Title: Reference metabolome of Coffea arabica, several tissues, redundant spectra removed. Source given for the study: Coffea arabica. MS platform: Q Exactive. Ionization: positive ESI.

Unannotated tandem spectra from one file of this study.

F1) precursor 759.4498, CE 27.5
<pre>
57.071 , 2
61.029 , 5
67.055 , 10
69.034 , 2
73.029 , 3
81.071 , 6
85.029 , 5
91.040 , 3
93.071 , 2
95.086 , 3
97.029 , 4
109.102 , 6
173.118 , 3
184.074 , 5
243.084 , 2
413.179 , 14
497.309 , 7
504.381 , 3
562.418 , 3
669.418 , 100
670.419 , 3
759.451 , 13
</pre>

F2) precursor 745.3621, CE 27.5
<pre>
61.030 , 5
67.056 , 8
69.034 , 3
73.029 , 3
79.056 , 3
81.034 , 5
81.071 , 4
85.030 , 5
91.040 , 3
91.056 , 3
97.029 , 5
109.102 , 8
119.086 , 3
193.123 , 3
243.085 , 3
251.127 , 4
413.178 , 14
469.205 , 14
641.313 , 100
642.313 , 3
699.357 , 8
745.362 , 25
</pre>

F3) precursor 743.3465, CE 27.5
<pre>
61.029 , 4
67.055 , 9
69.034 , 2
73.029 , 2
79.055 , 3
81.034 , 2
81.071 , 4
85.029 , 4
93.071 , 4
95.086 , 3
97.029 , 4
109.102 , 9
135.117 , 3
163.112 , 5
227.128 , 4
243.084 , 3
249.110 , 9
413.178 , 16
467.189 , 13
639.299 , 100
640.304 , 2
743.339 , 18
</pre>

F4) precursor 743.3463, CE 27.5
<pre>
61.030 , 3
67.056 , 8
69.035 , 2
73.030 , 2
81.072 , 3
85.030 , 4
91.041 , 2
93.072 , 3
95.087 , 3
97.030 , 4
109.103 , 8
135.117 , 3
163.112 , 4
173.117 , 2
227.128 , 4
243.085 , 3
249.110 , 9
413.179 , 19
467.189 , 14
639.299 , 100
640.302 , 3
743.344 , 18
</pre>

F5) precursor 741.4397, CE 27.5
<pre>
57.071 , 3
61.029 , 4
67.055 , 3
69.034 , 2
71.086 , 2
73.029 , 3
81.034 , 2
81.071 , 3
85.029 , 5
91.040 , 3
93.071 , 2
95.086 , 3
97.029 , 4
101.024 , 2
109.102 , 2
243.085 , 2
267.122 , 2
441.172 , 6
485.198 , 6
497.309 , 6
697.412 , 3
741.439 , 100
</pre>

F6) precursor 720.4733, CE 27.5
<pre>
57.034 , 8
59.050 , 100
67.055 , 4
79.055 , 4
81.034 , 11
81.071 , 5
85.029 , 3
91.055 , 5
93.071 , 3
95.050 , 4
97.029 , 4
105.070 , 4
117.091 , 41
175.133 , 24
193.123 , 4
233.175 , 10
267.159 , 11
299.149 , 6
459.275 , 6
477.285 , 5
491.262 , 7
541.394 , 4
</pre>

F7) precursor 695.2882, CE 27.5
<pre>
85.027 , 2
164.068 , 3
191.033 , 3
203.049 , 9
331.100 , 4
349.111 , 27
505.240 , 5
549.231 , 4
633.289 , 8
651.299 , 100
652.303 , 3
695.289 , 41
</pre>

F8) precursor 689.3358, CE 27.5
<pre>
61.030 , 4
67.056 , 11
69.035 , 2
73.030 , 2
81.034 , 3
81.071 , 3
85.029 , 5
91.040 , 3
97.029 , 4
109.102 , 13
173.118 , 4
229.144 , 4
243.085 , 2
413.178 , 28
585.288 , 100
586.292 , 3
689.334 , 15
</pre>

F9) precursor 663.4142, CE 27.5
<pre>
56.966 , 13
67.055 , 6
110.976 , 7
128.986 , 6
197.012 , 8
199.065 , 5
215.024 , 5
217.074 , 5
227.059 , 5
229.075 , 9
239.059 , 9
240.067 , 5
257.070 , 24
258.078 , 21
275.079 , 5
276.089 , 9
333.174 , 25
351.184 , 78
369.195 , 90
374.199 , 7
392.211 , 20
663.416 , 100
</pre>

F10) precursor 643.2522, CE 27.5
<pre>
643.253 , 100
</pre>

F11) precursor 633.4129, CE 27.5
<pre>
55.055 , 1
67.055 , 1
69.071 , 1
69.995 , 2
79.055 , 1
81.071 , 1
83.086 , 1
91.055 , 1
93.071 , 2
95.086 , 1
105.070 , 1
107.086 , 1
109.101 , 1
111.935 , 1
121.102 , 1
131.086 , 1
145.101 , 1
147.117 , 1
335.220 , 1
407.844 , 1
633.413 , 100
</pre>

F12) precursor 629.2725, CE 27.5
<pre>
55.022 , 1
89.060 , 1
133.086 , 1
164.867 , 1
177.113 , 1
235.732 , 1
517.494 , 1
541.468 , 1
629.273 , 100
</pre>

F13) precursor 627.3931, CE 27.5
<pre>
56.966 , 17
67.055 , 3
71.953 , 3
81.070 , 2
84.960 , 2
93.070 , 2
110.976 , 7
128.986 , 9
146.996 , 6
241.111 , 2
263.095 , 3
303.128 , 2
315.163 , 52
331.158 , 3
333.174 , 100
351.184 , 49
356.190 , 20
374.201 , 10
591.372 , 2
</pre>

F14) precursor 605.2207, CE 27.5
<pre>
70.066 , 1
97.029 , 1
120.081 , 1
123.045 , 1
135.044 , 1
153.055 , 1
163.039 , 1
249.114 , 1
397.125 , 1
433.141 , 1
590.194 , 1
605.221 , 100
</pre>

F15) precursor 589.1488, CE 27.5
<pre>
88.040 , 4
96.045 , 100
128.035 , 3
136.076 , 2
156.029 , 2
174.040 , 5
187.006 , 2
233.027 , 2
321.079 , 5
416.116 , 32
</pre>

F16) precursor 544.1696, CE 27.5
<pre>
70.041 , 100
85.029 , 5
87.008 , 2
97.029 , 2
105.019 , 2
109.029 , 2
127.039 , 3
</pre>

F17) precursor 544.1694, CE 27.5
<pre>
70.041 , 100
81.034 , 2
85.029 , 5
97.029 , 3
105.019 , 2
109.029 , 2
127.039 , 4
145.050 , 2
</pre>

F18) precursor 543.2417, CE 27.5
<pre>
86.097 , 1
121.029 , 1
163.040 , 1
335.095 , 2
411.198 , 2
543.242 , 100
</pre>

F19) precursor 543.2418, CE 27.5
<pre>
86.097 , 1
163.039 , 1
335.095 , 1
411.200 , 3
543.242 , 100
</pre>

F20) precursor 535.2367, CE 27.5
<pre>
431.189 , 100
535.235 , 17
</pre>

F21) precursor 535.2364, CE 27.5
<pre>
269.136 , 2
431.189 , 100
535.236 , 8
</pre>

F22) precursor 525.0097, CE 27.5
<pre>
98.976 , 63
116.986 , 29
134.997 , 6
216.989 , 3
234.999 , 5
240.988 , 10
258.998 , 72
274.978 , 5
277.009 , 59
283.000 , 36
298.978 , 6
301.011 , 30
316.989 , 9
359.001 , 16
364.988 , 4
383.000 , 25
401.011 , 100
419.020 , 7
441.990 , 3
443.024 , 5
507.001 , 10
525.013 , 76
</pre>

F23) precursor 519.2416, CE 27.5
<pre>
89.039 , 1
135.044 , 1
136.047 , 1
145.028 , 1
163.039 , 5
164.042 , 2
165.044 , 1
259.079 , 1
283.151 , 1
357.188 , 2
443.188 , 1
459.218 , 1
487.213 , 2
519.241 , 100
</pre>

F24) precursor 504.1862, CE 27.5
<pre>
81.071 , 4
119.049 , 3
123.044 , 17
135.044 , 2
147.044 , 11
149.060 , 2
151.039 , 87
152.043 , 5
163.039 , 4
165.055 , 7
177.055 , 5
219.102 , 100
220.105 , 8
303.088 , 4
371.149 , 12
372.152 , 3
</pre>

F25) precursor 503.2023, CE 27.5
<pre>
81.071 , 3
119.050 , 4
123.044 , 17
147.044 , 11
151.039 , 75
163.039 , 3
165.055 , 9
177.055 , 5
219.102 , 100
303.086 , 5
371.149 , 17
</pre>

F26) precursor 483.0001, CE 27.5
<pre>
98.976 , 20
116.986 , 9
219.020 , 6
232.968 , 15
234.999 , 7
250.978 , 7
256.967 , 30
258.999 , 14
261.031 , 14
274.977 , 54
277.009 , 8
283.000 , 17
298.978 , 84
301.010 , 13
316.988 , 100
358.999 , 6
398.977 , 7
416.989 , 14
422.980 , 6
440.989 , 83
459.000 , 80
482.999 , 7
</pre>

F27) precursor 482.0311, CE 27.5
<pre>
139.915 , 100
381.080 , 40
</pre>

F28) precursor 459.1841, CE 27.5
<pre>
59.050 , 1
72.082 , 5
89.108 , 2
151.039 , 4
177.054 , 1
211.130 , 4
219.102 , 5
245.063 , 5
251.081 , 2
279.077 , 2
289.053 , 4
297.088 , 3
330.207 , 8
368.222 , 50
373.183 , 8
396.217 , 7
397.185 , 2
414.228 , 15
415.194 , 19
441.175 , 1
442.223 , 20
459.185 , 100
</pre>

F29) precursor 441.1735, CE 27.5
<pre>
69.034 , 2
70.066 , 3
72.082 , 2
81.071 , 3
85.029 , 2
86.097 , 11
91.055 , 2
93.071 , 4
107.086 , 3
116.071 , 2
143.019 , 2
163.039 , 2
193.121 , 3
239.138 , 2
243.048 , 8
245.062 , 2
271.043 , 2
287.037 , 79
289.053 , 29
328.187 , 2
397.184 , 9
441.173 , 100
</pre>

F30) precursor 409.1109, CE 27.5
<pre>
58.159 , 1
66.770 , 1
70.161 , 4
76.991 , 1
77.682 , 1
85.858 , 1
91.625 , 1
262.912 , 2
409.111 , 100
</pre>

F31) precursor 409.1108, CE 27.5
<pre>
56.966 , 2
70.074 , 2
98.976 , 5
110.976 , 2
119.019 , 1
131.002 , 1
131.019 , 2
145.035 , 2
158.997 , 2
163.039 , 5
219.017 , 5
235.067 , 3
237.029 , 3
277.061 , 3
279.092 , 1
295.070 , 6
303.093 , 3
305.073 , 3
317.035 , 3
331.088 , 1
391.109 , 4
409.110 , 100
</pre>

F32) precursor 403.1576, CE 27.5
<pre>
72.082 , 1
85.029 , 1
86.097 , 1
87.970 , 1
90.924 , 1
92.048 , 1
99.085 , 1
109.064 , 1
123.044 , 1
127.039 , 1
139.038 , 1
163.039 , 1
271.059 , 1
333.079 , 1
335.096 , 1
403.157 , 100
</pre>

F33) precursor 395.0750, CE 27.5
<pre>
56.966 , 16
70.066 , 5
84.960 , 6
91.055 , 12
98.976 , 54
110.976 , 16
116.986 , 13
128.986 , 12
143.001 , 5
152.986 , 5
158.997 , 11
170.997 , 6
177.007 , 8
207.034 , 18
219.017 , 22
225.043 , 5
237.028 , 30
309.065 , 36
327.075 , 100
351.077 , 6
369.086 , 11
395.073 , 39
</pre>

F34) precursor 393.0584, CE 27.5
<pre>
71.003 , 11
195.228 , 9
375.076 , 10
393.058 , 100
</pre>

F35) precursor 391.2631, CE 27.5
<pre>
67.055 , 23
79.055 , 22
81.071 , 34
91.055 , 29
93.070 , 32
95.050 , 32
95.086 , 24
105.070 , 52
107.086 , 23
119.086 , 39
121.102 , 21
131.086 , 21
143.086 , 26
145.101 , 38
149.023 , 31
157.102 , 25
159.117 , 17
169.101 , 17
183.117 , 19
195.117 , 17
373.251 , 17
391.261 , 100
</pre>

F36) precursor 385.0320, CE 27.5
<pre>
98.976 , 19
101.009 , 3
116.986 , 8
119.019 , 5
177.010 , 13
201.009 , 3
217.040 , 3
219.020 , 21
225.009 , 3
243.020 , 12
258.998 , 8
259.999 , 2
260.998 , 7
261.031 , 100
262.032 , 4
277.009 , 7
279.006 , 6
283.000 , 5
301.010 , 4
343.022 , 2
367.019 , 2
385.033 , 20
</pre>

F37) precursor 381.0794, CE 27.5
<pre>
54.250 , 2
70.958 , 4
78.932 , 2
98.682 , 2
104.209 , 2
127.304 , 2
213.318 , 2
381.080 , 100
</pre>

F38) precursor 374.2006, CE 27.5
<pre>
56.966 , 24
71.953 , 5
97.968 , 3
110.976 , 15
128.986 , 14
137.060 , 2
146.996 , 6
152.002 , 2
263.095 , 5
303.127 , 2
315.163 , 55
331.158 , 2
333.174 , 100
351.184 , 33
356.190 , 19
374.200 , 4
</pre>

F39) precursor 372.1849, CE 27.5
<pre>
56.965 , 8
110.976 , 3
128.986 , 3
185.049 , 3
199.064 , 4
203.059 , 3
217.075 , 6
237.044 , 3
267.090 , 2
280.097 , 2
331.157 , 29
349.168 , 100
367.180 , 2
372.185 , 20
</pre>

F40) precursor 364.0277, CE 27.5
<pre>
56.966 , 68
174.023 , 10
186.023 , 13
188.039 , 13
192.033 , 13
204.033 , 32
206.049 , 30
216.033 , 29
218.049 , 16
222.044 , 16
234.044 , 46
244.029 , 13
252.054 , 16
261.055 , 54
262.039 , 30
279.065 , 28
280.049 , 12
297.022 , 18
316.016 , 13
341.012 , 100
341.995 , 31
359.022 , 57
</pre>

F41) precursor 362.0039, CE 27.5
<pre>
69.034 , 4
73.029 , 2
85.029 , 8
94.066 , 3
97.029 , 4
98.976 , 6
127.039 , 4
132.021 , 49
145.049 , 2
158.996 , 4
170.997 , 2
176.011 , 100
182.033 , 3
191.039 , 8
200.044 , 9
201.007 , 2
209.050 , 2
219.018 , 2
246.938 , 4
261.028 , 3
272.064 , 4
281.070 , 8
</pre>

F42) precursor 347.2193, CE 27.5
<pre>
57.071 , 1
67.055 , 1
81.071 , 1
91.054 , 1
93.071 , 1
98.976 , 1
105.070 , 1
131.002 , 1
135.081 , 1
156.036 , 1
177.128 , 1
192.888 , 1
228.058 , 1
235.130 , 1
249.145 , 1
265.141 , 1
266.146 , 1
347.219 , 100
</pre>

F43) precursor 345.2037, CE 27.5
<pre>
67.055 , 2
70.066 , 1
80.913 , 1
81.071 , 2
93.071 , 1
104.993 , 3
105.070 , 1
107.086 , 2
107.932 , 1
119.086 , 2
121.101 , 1
240.219 , 1
262.982 , 3
313.035 , 3
315.013 , 2
330.038 , 2
345.204 , 100
</pre>

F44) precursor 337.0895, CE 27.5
<pre>
112.896 , 2
117.034 , 2
166.965 , 2
174.000 , 2
185.099 , 2
226.979 , 2
262.913 , 5
277.077 , 2
337.089 , 100
</pre>

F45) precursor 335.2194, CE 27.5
<pre>
119.086 , 1
294.243 , 1
335.219 , 100
</pre>

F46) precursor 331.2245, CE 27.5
<pre>
98.985 , 11
151.075 , 1
174.992 , 1
176.990 , 1
178.086 , 1
179.090 , 1
331.225 , 100
</pre>

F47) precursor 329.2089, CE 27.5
<pre>
98.985 , 90
174.993 , 8
176.989 , 4
178.086 , 2
329.209 , 100
</pre>

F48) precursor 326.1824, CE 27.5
<pre>
70.066 , 5
74.072 , 2
94.066 , 2
116.071 , 3
138.055 , 100
189.135 , 11
224.956 , 4
</pre>

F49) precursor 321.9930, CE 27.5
<pre>
177.010 , 9
182.998 , 2
201.009 , 9
214.966 , 2
219.020 , 100
238.955 , 3
242.036 , 5
256.972 , 10
280.966 , 2
298.977 , 42
321.993 , 6
</pre>

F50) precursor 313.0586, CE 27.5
<pre>
132.021 , 42
138.055 , 3
139.059 , 2
176.011 , 100
</pre>

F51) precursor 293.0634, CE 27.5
<pre>
94.066 , 2
132.021 , 4
176.011 , 12
191.983 , 5
251.042 , 2
253.804 , 2
293.063 , 100
</pre>

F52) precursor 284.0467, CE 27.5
<pre>
56.966 , 2
98.976 , 7
101.009 , 3
110.035 , 2
116.986 , 3
119.019 , 4
135.030 , 6
152.057 , 100
153.041 , 5
163.039 , 3
177.010 , 7
201.009 , 2
219.020 , 14
243.020 , 8
261.031 , 82
279.006 , 4
284.047 , 2
</pre>

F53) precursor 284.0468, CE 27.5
<pre>
98.976 , 2
101.009 , 3
119.019 , 6
177.010 , 12
201.009 , 2
217.041 , 2
219.020 , 18
225.009 , 2
237.987 , 3
243.020 , 9
261.031 , 100
284.047 , 4
</pre>

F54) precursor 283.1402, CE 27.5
<pre>
138.055 , 100
146.093 , 4
</pre>

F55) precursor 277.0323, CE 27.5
<pre>
101.009 , 97
113.009 , 21
119.019 , 100
131.019 , 33
138.055 , 22
139.058 , 22
143.019 , 48
145.035 , 23
156.027 , 26
157.035 , 66
161.030 , 72
163.039 , 25
169.035 , 22
171.032 , 24
173.030 , 30
175.045 , 38
185.030 , 27
199.045 , 26
217.055 , 31
235.066 , 88
253.077 , 23
277.034 , 100
</pre>

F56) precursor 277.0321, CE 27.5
<pre>
71.059 , 26
71.062 , 12
101.009 , 26
113.008 , 15
119.019 , 21
138.055 , 28
138.894 , 12
139.058 , 30
140.059 , 20
147.979 , 10
157.035 , 21
235.066 , 28
277.032 , 100
</pre>

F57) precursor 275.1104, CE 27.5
<pre>
56.966 , 4
70.066 , 2
72.082 , 3
79.055 , 1
91.055 , 1
98.976 , 2
107.086 , 1
119.019 , 2
131.967 , 25
139.038 , 1
163.039 , 2
169.034 , 2
187.046 , 1
187.075 , 2
210.992 , 1
215.071 , 2
217.105 , 7
229.002 , 5
229.051 , 1
257.081 , 2
263.050 , 1
275.110 , 100
</pre>

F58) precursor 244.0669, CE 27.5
<pre>
100.025 , 14
101.009 , 53
119.019 , 100
137.030 , 17
142.035 , 33
156.975 , 16
157.987 , 16
161.030 , 39
166.992 , 18
176.965 , 11
177.963 , 18
178.010 , 17
179.040 , 40
179.992 , 16
190.005 , 13
197.992 , 12
214.966 , 23
218.978 , 13
220.021 , 21
220.980 , 29
223.029 , 15
229.986 , 25
</pre>

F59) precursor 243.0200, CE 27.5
<pre>
82.998 , 4
98.976 , 7
101.009 , 28
116.987 , 4
119.019 , 38
134.999 , 3
137.030 , 4
140.988 , 8
158.999 , 20
175.030 , 2
177.009 , 78
182.999 , 5
201.009 , 17
217.041 , 13
219.020 , 100
220.021 , 6
225.008 , 11
234.007 , 2
243.020 , 57
</pre>

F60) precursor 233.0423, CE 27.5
<pre>
55.421 , 52
71.507 , 61
104.149 , 52
221.913 , 62
233.042 , 100
</pre>

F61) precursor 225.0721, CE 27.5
<pre>
71.081 , 4
82.998 , 8
101.009 , 67
119.019 , 100
124.025 , 12
137.030 , 10
140.989 , 3
142.035 , 61
143.019 , 4
158.999 , 7
160.046 , 10
161.030 , 38
177.010 , 22
179.040 , 39
184.045 , 7
201.009 , 4
202.056 , 5
217.040 , 3
219.020 , 21
</pre>

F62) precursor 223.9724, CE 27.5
<pre>
71.042 , 10
71.045 , 6
86.909 , 14
94.930 , 21
192.056 , 8
205.962 , 10
223.972 , 100
</pre>

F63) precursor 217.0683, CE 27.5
<pre>
70.011 , 6
70.015 , 1
94.065 , 3
117.160 , 1
149.825 , 1
217.069 , 100
</pre>
